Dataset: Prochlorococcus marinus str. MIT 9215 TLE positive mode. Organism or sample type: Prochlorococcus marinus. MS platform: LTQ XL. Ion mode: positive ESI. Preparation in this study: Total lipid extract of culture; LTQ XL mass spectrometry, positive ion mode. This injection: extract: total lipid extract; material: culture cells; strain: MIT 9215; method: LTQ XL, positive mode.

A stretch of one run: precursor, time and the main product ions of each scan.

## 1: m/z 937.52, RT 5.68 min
614.378:96 615.240:373 616.292:86 641.292:203 657.301:108 658.401:186 659.233:999 660.174:277 865.586:82 893.292:211

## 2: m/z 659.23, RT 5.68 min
555.259:199 572.307:207 587.165:188 599.288:173 609.212:134 613.270:140 615.162:999 616.223:250 631.272:223 641.240:300

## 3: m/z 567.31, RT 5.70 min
453.214:999 454.234:359 465.256:67 466.229:85 479.336:77 480.226:341 481.188:268 482.268:60 539.233:332 540.278:167

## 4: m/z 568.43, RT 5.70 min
453.247:220 454.225:387 455.235:249 476.326:999 480.253:92 481.249:180 482.306:158 539.368:113 540.327:132 541.392:121

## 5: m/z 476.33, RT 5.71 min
173.084:288 187.051:293 239.240:285 270.186:322 283.173:270 323.293:275 370.432:271 443.342:396 458.402:999 461.383:585

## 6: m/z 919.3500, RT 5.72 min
623.210:82 641.261:999 642.248:211 643.224:169

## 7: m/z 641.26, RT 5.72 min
537.268:104 592.208:44 609.210:204 610.209:121 613.274:999 614.281:91 623.217:92

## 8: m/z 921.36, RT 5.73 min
623.179:52 625.293:199 641.245:710 642.284:522 643.255:999 644.270:165 893.342:51 902.814:49 903.452:109

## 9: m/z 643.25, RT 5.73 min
565.216:186 583.322:185 593.283:227 597.273:487 610.250:284 611.249:415 614.271:999 615.316:712 624.356:189 625.223:729

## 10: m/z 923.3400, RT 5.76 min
625.240:196 626.268:131 627.258:61 642.365:124 643.272:999 644.265:495 645.258:231 893.429:54 903.277:194 904.278:285

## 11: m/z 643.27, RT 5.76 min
583.269:213 593.258:262 597.279:560 598.252:231 611.276:255 614.313:200 615.306:642 616.336:218 625.179:999 626.208:350

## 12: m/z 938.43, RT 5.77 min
614.408:100 615.275:331 616.247:155 641.231:175 658.415:183 659.233:999 660.223:479 661.196:99 893.422:201 894.408:126

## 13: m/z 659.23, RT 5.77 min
555.122:205 572.313:227 587.134:172 599.330:191 609.244:168 615.181:999 616.196:356 631.282:200 641.275:293 642.216:127

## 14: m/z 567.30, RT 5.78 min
453.248:999 454.339:433 465.205:78 466.212:102 479.531:100 480.235:384 481.226:276 507.229:79 539.305:438 540.315:173

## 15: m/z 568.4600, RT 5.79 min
453.254:329 454.251:282 455.249:257 476.393:999 480.273:139 481.229:171 482.185:152 539.299:136 540.322:126 541.367:88

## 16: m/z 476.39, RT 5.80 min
183.139:403 239.168:361 255.258:355 270.276:410 272.338:428 323.145:588 370.396:356 443.346:355 458.431:999 461.423:445

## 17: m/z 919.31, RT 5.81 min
623.176:66 641.168:999 642.210:206 643.228:204 887.457:51

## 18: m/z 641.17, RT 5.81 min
537.295:89 609.180:171 610.198:103 613.260:999 614.361:60 623.142:76

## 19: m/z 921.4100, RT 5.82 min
623.197:44 625.254:209 641.205:632 642.232:502 643.240:999 644.253:242 893.467:46 902.800:44 903.407:148

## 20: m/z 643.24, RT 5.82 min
565.227:200 583.287:224 593.233:256 597.268:538 598.287:187 610.196:231 611.235:407 614.247:999 615.264:708 625.214:967

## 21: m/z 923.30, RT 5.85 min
625.212:190 626.268:110 627.245:67 642.505:139 643.310:999 644.287:446 645.235:229 893.480:45 903.295:224 904.274:356

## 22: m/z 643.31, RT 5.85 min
565.239:197 593.233:300 597.306:580 598.295:310 611.247:257 614.375:210 615.287:620 616.370:229 625.175:999 626.282:391

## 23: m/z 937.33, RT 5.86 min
614.360:87 615.230:361 627.306:77 641.189:218 657.301:219 658.410:254 659.227:999 660.197:118 865.414:107 893.400:188

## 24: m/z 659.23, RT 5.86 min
555.194:228 571.189:137 572.268:195 587.294:115 599.332:209 603.307:102 609.273:139 615.225:999 631.242:201 641.276:346

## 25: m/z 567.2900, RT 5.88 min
453.242:999 454.267:359 465.224:67 466.231:81 479.254:60 480.214:389 481.253:290 507.238:83 539.312:373 540.302:167

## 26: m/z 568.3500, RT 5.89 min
453.241:502 454.261:132 455.293:129 476.363:999 480.252:184 481.262:131 482.311:75 539.293:198 540.370:63 541.320:65

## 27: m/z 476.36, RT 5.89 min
159.142:442 187.147:488 239.281:445 270.165:459 272.202:382 323.259:423 370.440:471 443.343:490 458.385:999 461.441:639

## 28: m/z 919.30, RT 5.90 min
623.227:69 625.282:49 641.203:999 642.178:155 643.212:219 887.549:59

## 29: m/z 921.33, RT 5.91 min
623.229:57 625.212:236 641.252:753 642.360:616 643.269:999 644.276:177 902.650:60 903.318:142

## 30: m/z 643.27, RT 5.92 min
565.237:197 583.228:244 592.219:154 593.204:222 597.221:554 610.203:244 611.216:317 614.234:999 615.216:643 625.206:833
